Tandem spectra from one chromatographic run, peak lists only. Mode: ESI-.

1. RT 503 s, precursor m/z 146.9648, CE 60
<masses>61.987 87.924</masses>
<heights>100 6</heights>

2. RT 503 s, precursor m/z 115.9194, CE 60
<masses>99.924 115.919 100.924</masses>
<heights>100 10 3</heights>

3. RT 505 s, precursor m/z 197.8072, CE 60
<masses>162.838 61.987 160.841 127.910</masses>
<heights>100 36 34 5</heights>

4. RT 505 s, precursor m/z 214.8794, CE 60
<masses>144.008 122.893 61.987</masses>
<heights>100 89 77</heights>

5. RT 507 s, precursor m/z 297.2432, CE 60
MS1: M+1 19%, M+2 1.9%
<masses>297.242 128.064 183.794 268.010 56.952 256.717</masses>
<heights>100 86 82 80 77 71</heights>

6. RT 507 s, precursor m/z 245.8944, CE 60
<masses>61.987 92.344</masses>
<heights>100 6</heights>

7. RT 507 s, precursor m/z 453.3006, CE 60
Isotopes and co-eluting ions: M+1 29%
<masses>382.261 273.807 71.003 172.172</masses>
<heights>100 90 87 80</heights>

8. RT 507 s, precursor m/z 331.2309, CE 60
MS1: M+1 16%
<masses>270.290 274.799 281.751 151.109 65.918 61.914 52.031</masses>
<heights>100 96 93 92 80 78 70</heights>

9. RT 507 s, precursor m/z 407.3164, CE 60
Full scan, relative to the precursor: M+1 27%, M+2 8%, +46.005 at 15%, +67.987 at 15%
<masses>92.341 115.500 81.033 283.044 92.346 131.504 138.554 109.179 97.904</masses>
<heights>100 34 31 31 30 30 29 26 23</heights>

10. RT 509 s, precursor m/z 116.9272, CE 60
<masses>99.924 116.927 100.924</masses>
<heights>100 14 11</heights>

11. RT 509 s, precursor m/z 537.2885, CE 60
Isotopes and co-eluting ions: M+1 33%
<masses>96.958 79.956 162.838 396.052 61.987 118.098 69.905</masses>
<heights>100 71 57 15 14 13 12</heights>

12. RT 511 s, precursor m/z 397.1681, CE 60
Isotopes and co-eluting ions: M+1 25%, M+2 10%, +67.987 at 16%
<masses>99.924 116.927 149.825 298.281</masses>
<heights>100 70 11 11</heights>

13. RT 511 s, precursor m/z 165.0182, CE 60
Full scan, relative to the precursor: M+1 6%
<masses>92.342 61.987 124.696 91.304 89.924 125.408 151.220 70.175 51.004</masses>
<heights>100 73 67 62 62 57 56 50 43</heights>

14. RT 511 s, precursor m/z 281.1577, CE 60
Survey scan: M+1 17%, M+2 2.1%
<masses>92.342 201.905 101.402 190.231 87.708 214.490 127.309 155.730 85.451 75.813</masses>
<heights>100 19 18 18 17 16 16 16 15 15</heights>

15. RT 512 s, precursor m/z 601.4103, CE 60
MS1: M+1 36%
<masses>92.344 198.460 92.339 104.419 80.523 78.516 180.113 62.139 51.583</masses>
<heights>100 22 21 19 17 16 15 14 14</heights>

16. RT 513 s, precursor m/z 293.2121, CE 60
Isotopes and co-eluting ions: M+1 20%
<masses>275.020 125.915 108.147 135.987</masses>
<heights>100 96 91 91</heights>

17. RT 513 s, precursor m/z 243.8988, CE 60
<masses>61.987</masses>
<heights>100</heights>

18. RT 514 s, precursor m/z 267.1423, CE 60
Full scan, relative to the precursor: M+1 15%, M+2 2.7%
<masses>207.084 164.029 206.076 222.109 219.084 208.090 220.093 118.939 188.057</masses>
<heights>100 26 19 13 13 12 12 12 11</heights>

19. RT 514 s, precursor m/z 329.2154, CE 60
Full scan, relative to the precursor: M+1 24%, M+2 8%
<masses>74.023 255.064 89.925 204.065 175.826 87.071 92.980</masses>
<heights>100 23 22 21 20 20 18</heights>

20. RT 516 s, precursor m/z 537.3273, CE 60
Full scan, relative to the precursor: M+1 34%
<masses>96.958 79.956 323.912 121.154 229.865 147.943 173.804 57.080</masses>
<heights>100 33 16 16 16 15 14 12</heights>

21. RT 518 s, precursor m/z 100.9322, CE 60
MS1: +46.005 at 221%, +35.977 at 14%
<masses>99.924 100.924 100.932 100.959</masses>
<heights>100 11 6 4</heights>

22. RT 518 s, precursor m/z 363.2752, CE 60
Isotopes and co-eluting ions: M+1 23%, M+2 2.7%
<masses>356.749 303.113 57.983 118.931</masses>
<heights>100 83 81 71</heights>

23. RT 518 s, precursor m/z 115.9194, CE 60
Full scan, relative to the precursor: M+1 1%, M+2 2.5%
<masses>99.924 115.919 100.924</masses>
<heights>100 11 4</heights>

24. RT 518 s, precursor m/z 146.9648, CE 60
<masses>61.987</masses>
<heights>100</heights>

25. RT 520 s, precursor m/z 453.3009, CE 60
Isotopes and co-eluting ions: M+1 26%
<masses>444.036 254.864 248.147</masses>
<heights>100 80 80</heights>

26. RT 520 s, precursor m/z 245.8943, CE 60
<masses>61.987</masses>
<heights>100</heights>

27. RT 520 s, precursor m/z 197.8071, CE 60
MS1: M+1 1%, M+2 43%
<masses>162.838 160.841 61.987 90.016 61.048</masses>
<heights>100 37 27 4 4</heights>

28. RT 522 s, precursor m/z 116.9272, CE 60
<masses>99.924 116.927 100.924</masses>
<heights>100 14 12</heights>

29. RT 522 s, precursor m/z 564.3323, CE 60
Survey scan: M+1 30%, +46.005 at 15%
<masses>116.049 144.044 61.987 92.343 131.448 63.834 71.387 103.254 88.241</masses>
<heights>100 80 48 27 14 14 13 12 12</heights>

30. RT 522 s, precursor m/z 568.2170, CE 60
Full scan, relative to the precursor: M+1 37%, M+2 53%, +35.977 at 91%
<masses>125.872 157.861 61.987 467.840 56.041 62.885 63.057</masses>
<heights>100 22 15 14 10 10 9</heights>

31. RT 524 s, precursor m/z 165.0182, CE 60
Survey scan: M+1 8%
<masses>61.987 89.924 91.762 109.243 91.526 55.972 58.140 56.692</masses>
<heights>100 46 26 24 22 22 21 18</heights>

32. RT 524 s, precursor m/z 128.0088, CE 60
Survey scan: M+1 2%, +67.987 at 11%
<masses>92.340 92.345 85.645 85.994 50.355 78.939</masses>
<heights>100 82 59 59 54 53</heights>

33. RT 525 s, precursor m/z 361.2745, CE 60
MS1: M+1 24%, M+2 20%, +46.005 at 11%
<masses>61.987 103.009 355.239 69.987 81.033</masses>
<heights>100 80 79 75 63</heights>

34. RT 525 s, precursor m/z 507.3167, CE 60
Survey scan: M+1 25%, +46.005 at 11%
<masses>153.921 222.255 320.154 61.987 72.896 105.989 51.926</masses>
<heights>100 99 99 89 89 86 82</heights>

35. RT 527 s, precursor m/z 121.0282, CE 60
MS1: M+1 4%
<masses>92.341 61.987 121.028 98.570 89.209 117.312 55.948</masses>
<heights>100 79 38 32 31 30 26</heights>

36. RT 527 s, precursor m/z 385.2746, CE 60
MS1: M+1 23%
<masses>135.044 284.936 348.061 280.018 361.676</masses>
<heights>100 55 49 48 47</heights>

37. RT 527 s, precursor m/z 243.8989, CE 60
<masses>61.987</masses>
<heights>100</heights>

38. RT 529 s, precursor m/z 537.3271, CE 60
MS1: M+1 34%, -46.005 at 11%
<masses>61.987 96.959 520.991 326.095 302.987 122.037 160.841 315.995 68.008 117.151</masses>
<heights>100 99 71 57 54 52 51 49 48 43</heights>

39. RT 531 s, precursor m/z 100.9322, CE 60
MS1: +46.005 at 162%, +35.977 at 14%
<masses>100.932 99.044 60.925</masses>
<heights>100 11 11</heights>

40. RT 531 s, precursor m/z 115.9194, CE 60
<masses>99.924 115.919 100.924</masses>
<heights>100 10 4</heights>

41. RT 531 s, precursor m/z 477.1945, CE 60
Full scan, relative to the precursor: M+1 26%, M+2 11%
<masses>99.924 116.927 96.959 115.919 390.406 389.333 61.987 93.066 339.082 62.073</masses>
<heights>100 77 15 11 8 7 6 6 6 6</heights>

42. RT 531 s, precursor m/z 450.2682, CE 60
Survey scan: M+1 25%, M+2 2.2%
<masses>63.961 99.985 425.264 393.924 53.035 75.069 77.970</masses>
<heights>100 64 12 12 10 10 9</heights>

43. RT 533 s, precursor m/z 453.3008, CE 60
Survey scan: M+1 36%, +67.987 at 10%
<masses>92.344 224.405 308.295 92.339 253.446 172.450 91.746 59.160 58.654 53.858</masses>
<heights>100 28 28 26 26 25 24 23 21 18</heights>

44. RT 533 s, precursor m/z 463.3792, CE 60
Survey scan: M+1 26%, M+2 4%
<masses>61.987 96.959 95.948 427.184 177.098 398.322 112.085 151.136 401.437 382.962</masses>
<heights>100 48 25 24 24 22 21 20 20 20</heights>

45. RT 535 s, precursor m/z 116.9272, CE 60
<masses>99.924 116.927 100.924</masses>
<heights>100 13 9</heights>

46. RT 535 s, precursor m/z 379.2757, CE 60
<masses>189.064 53.958 59.934 57.027</masses>
<heights>100 66 64 64</heights>

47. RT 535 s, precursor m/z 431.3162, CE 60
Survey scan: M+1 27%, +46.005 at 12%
<masses>135.044 266.917 57.033 174.178 50.967 50.947</masses>
<heights>100 85 84 82 69 66</heights>

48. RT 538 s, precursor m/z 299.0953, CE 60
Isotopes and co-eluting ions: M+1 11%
<masses>99.924 116.927 115.919 81.105</masses>
<heights>100 91 14 4</heights>

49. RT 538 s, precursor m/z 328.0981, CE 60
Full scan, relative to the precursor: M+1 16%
<masses>99.924 271.332 79.080 153.039</masses>
<heights>100 5 5 4</heights>

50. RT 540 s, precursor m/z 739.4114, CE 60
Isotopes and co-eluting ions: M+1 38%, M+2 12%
<masses>59.012 384.744 297.757 167.094 52.038</masses>
<heights>100 69 66 62 50</heights>

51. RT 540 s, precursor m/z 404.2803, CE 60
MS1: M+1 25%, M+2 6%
<masses>61.987 93.033 392.669 57.033 267.975 93.958</masses>
<heights>100 92 90 82 77 70</heights>

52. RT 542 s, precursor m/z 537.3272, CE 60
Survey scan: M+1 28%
<masses>95.951 79.956 96.959 90.080 302.159 61.987 65.958</masses>
<heights>100 94 52 25 25 22 20</heights>

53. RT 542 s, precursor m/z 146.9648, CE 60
<masses>61.987 87.924</masses>
<heights>100 4</heights>

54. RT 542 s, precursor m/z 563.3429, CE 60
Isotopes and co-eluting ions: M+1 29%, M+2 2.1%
<masses>91.792 259.074 249.658 163.616 205.436 223.208 92.639 156.522 231.349 245.320</masses>
<heights>100 92 81 80 78 78 77 75 75 75</heights>

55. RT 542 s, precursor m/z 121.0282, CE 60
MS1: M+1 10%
<masses>61.987 121.028 99.142 118.355 72.147</masses>
<heights>100 24 18 18 17</heights>

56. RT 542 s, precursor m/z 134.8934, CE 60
<masses>99.924 134.893 100.925</masses>
<heights>100 39 10</heights>

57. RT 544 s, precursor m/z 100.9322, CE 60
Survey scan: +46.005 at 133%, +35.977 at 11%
<masses>99.924 100.924 100.932 100.960</masses>
<heights>100 8 6 3</heights>

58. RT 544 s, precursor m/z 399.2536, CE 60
<masses>99.924 116.927 115.919 380.082 100.931</masses>
<heights>100 92 14 8 6</heights>

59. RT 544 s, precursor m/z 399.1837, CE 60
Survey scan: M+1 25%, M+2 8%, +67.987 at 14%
<masses>99.924 116.927 115.919 284.330 311.813 178.207 58.046 55.968</masses>
<heights>100 81 22 5 5 5 5 4</heights>

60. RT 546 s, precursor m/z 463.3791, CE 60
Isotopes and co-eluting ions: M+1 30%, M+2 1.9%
<masses>96.958 61.987 421.146 406.826 245.248 162.124 411.801 297.772 55.946</masses>
<heights>100 33 26 25 23 21 21 20 19</heights>

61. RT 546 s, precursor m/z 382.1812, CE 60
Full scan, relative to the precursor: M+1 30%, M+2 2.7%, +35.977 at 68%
<masses>99.924 371.687 126.063 261.957 74.033 79.023</masses>
<heights>100 12 9 8 7 7</heights>

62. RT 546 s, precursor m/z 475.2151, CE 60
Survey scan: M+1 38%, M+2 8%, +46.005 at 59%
<masses>116.927 99.924 78.958 115.919 100.924 96.959 100.931</masses>
<heights>100 99 22 14 4 4 3</heights>

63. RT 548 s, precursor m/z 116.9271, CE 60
<masses>99.924 116.927 100.924</masses>
<heights>100 13 12</heights>

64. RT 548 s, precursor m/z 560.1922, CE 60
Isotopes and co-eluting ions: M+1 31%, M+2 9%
<masses>116.927 99.924 115.919 61.987 100.924 117.928 545.448 194.126 331.772 61.930</masses>
<heights>100 86 23 18 7 5 5 5 5 4</heights>

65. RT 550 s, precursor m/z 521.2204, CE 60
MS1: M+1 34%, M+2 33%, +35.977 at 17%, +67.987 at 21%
<masses>79.956 99.924 61.987 116.927 92.038 176.194 399.121</masses>
<heights>100 19 16 14 12 12 12</heights>

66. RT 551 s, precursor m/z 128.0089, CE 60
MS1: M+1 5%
<masses>88.866 70.650 71.440 62.892</masses>
<heights>100 89 76 75</heights>

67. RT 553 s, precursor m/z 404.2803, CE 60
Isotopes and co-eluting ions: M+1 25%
<masses>398.247 94.588 59.594 370.557 253.749 71.695 87.768 201.377 51.366</masses>
<heights>100 97 96 92 91 86 83 82 71</heights>

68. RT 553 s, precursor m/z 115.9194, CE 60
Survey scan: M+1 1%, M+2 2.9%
<masses>99.924 115.919 100.924</masses>
<heights>100 12 4</heights>

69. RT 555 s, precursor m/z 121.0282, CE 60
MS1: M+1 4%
<masses>61.987 71.125 52.073 50.719 59.277 63.464 56.942</masses>
<heights>100 22 22 20 19 18 18</heights>

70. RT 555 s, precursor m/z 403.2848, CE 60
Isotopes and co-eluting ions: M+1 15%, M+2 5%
<masses>253.783 135.042 163.928 78.007</masses>
<heights>100 94 91 89</heights>

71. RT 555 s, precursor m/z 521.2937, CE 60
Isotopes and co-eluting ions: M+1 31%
<masses>79.956 308.995 99.925 375.408 332.842</masses>
<heights>100 10 8 8 7</heights>

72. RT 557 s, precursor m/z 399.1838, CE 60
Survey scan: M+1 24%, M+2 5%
<masses>99.924 116.927 115.919 100.931 100.924 117.927</masses>
<heights>100 93 20 8 7 6</heights>

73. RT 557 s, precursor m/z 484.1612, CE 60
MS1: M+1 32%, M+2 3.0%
<masses>99.924 116.927 115.919 61.987 100.932 158.924 448.304 59.925</masses>
<heights>100 89 23 10 6 5 5 4</heights>

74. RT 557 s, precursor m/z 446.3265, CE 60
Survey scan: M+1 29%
<masses>145.149 287.219 240.269 231.827 175.154 63.979</masses>
<heights>100 90 88 85 83 71</heights>

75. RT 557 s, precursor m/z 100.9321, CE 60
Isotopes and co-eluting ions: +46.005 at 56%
<masses>99.924 100.924 100.932 100.959</masses>
<heights>100 8 6 3</heights>

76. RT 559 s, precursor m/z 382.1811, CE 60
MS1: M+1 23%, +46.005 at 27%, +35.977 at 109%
<masses>99.924 153.197 285.104 326.764 115.884 274.296</masses>
<heights>100 5 5 5 4 4</heights>

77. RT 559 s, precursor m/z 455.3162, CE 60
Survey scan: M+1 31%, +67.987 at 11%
<masses>92.341 107.375 92.346 53.268 73.256 86.530 62.472 61.106</masses>
<heights>100 33 32 29 28 27 27 25</heights>

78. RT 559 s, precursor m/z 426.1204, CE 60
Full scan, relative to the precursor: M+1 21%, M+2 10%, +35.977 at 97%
<masses>92.343 127.869 128.877 309.619 52.167 55.408 79.437 84.041 87.726</masses>
<heights>100 60 41 29 24 22 21 21 21</heights>

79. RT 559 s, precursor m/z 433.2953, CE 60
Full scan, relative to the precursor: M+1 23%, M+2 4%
<masses>59.012 99.924 413.651 116.928 145.947 50.937</masses>
<heights>100 98 54 50 45 34</heights>

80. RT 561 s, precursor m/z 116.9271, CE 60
<masses>99.924 116.927 100.924</masses>
<heights>100 12 11</heights>

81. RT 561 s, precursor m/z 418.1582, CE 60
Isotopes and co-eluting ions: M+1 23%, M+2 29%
<masses>99.924 118.898 61.987 122.947 350.054 188.969 96.083 230.175</masses>
<heights>100 52 14 7 7 7 7 6</heights>

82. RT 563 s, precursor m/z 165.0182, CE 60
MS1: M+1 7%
<masses>92.343 61.987 89.924 83.276 141.898 121.216 70.222 51.358</masses>
<heights>100 78 42 18 16 16 14 12</heights>

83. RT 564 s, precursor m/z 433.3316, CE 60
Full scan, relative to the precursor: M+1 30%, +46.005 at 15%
<masses>349.962 259.057 81.033 59.012 53.013</masses>
<heights>100 91 75 67 55</heights>

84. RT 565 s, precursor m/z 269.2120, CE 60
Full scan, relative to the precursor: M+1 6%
<masses>92.340 92.345 211.459 203.506 61.993 60.220</masses>
<heights>100 81 77 71 60 56</heights>

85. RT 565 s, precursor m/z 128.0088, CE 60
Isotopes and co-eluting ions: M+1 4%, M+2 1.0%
<masses>92.341 93.792 62.296</masses>
<heights>100 21 20</heights>

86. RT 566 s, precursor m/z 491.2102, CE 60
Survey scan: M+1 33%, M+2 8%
<masses>99.924 116.927 115.919 109.028 354.777 123.043 128.123 122.036</masses>
<heights>100 74 18 4 4 3 3 3</heights>

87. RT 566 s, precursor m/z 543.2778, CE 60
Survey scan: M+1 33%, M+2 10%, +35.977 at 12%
<masses>115.919 99.924 100.932 61.987 354.751 189.988 67.088</masses>
<heights>100 71 32 14 8 7 7</heights>

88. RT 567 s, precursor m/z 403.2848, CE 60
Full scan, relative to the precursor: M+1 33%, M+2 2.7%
<masses>188.861 378.385 282.798 219.821 69.913</masses>
<heights>100 92 88 73 65</heights>

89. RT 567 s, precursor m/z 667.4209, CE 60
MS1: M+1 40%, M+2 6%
<masses>273.943 436.863 236.958 170.003</masses>
<heights>100 87 81 76</heights>

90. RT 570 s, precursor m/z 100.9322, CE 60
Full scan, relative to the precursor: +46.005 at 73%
<masses>99.924 100.924 100.932 100.959</masses>
<heights>100 9 6 2</heights>

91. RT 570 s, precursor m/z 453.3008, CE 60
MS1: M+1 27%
<masses>61.987 352.405 89.092 126.141</masses>
<heights>100 79 72 67</heights>

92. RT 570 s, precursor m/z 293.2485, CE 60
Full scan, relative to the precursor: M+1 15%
<masses>92.343 56.484 223.573 228.100 160.093 256.375 64.340 77.426 68.217 128.646</masses>
<heights>100 49 49 48 48 47 45 43 39 38</heights>

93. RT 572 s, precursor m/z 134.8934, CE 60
<masses>99.924 134.893 100.924</masses>
<heights>100 34 10</heights>

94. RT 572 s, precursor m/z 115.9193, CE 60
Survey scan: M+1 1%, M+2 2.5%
<masses>99.924 115.919 100.924</masses>
<heights>100 14 5</heights>

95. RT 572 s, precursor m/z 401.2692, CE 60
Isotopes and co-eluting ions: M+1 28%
<masses>149.059 61.987 121.064 152.035 193.115 159.043 339.248 98.969 53.062</masses>
<heights>100 79 73 67 58 54 52 47 43</heights>

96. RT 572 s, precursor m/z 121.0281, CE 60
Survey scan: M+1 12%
<masses>61.987 107.110 91.866 54.990</masses>
<heights>100 58 43 34</heights>

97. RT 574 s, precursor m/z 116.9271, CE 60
<masses>99.924 100.924 116.927</masses>
<heights>100 13 12</heights>

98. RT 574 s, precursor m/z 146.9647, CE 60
<masses>61.987 87.924</masses>
<heights>100 4</heights>

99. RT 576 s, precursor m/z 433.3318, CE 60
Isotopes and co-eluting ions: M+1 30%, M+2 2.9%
<masses>346.170 205.958 403.113 99.925 220.047</masses>
<heights>100 98 88 84 83</heights>

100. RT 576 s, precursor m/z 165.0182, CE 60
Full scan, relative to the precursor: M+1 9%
<masses>92.341 61.987 100.542 89.924 132.748 137.638 145.519 97.843 146.081</masses>
<heights>100 70 55 52 49 44 42 41 38</heights>

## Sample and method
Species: Rattus norvegicus
MS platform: Thermo Q Exactive Orbitrap
Dose: 0.315 g/kg body weight
Time: 2 weeks
Material: feces
Treatment: Rhododendron molle extract
Health: CCl4-induced liver fibrosis
Dataset: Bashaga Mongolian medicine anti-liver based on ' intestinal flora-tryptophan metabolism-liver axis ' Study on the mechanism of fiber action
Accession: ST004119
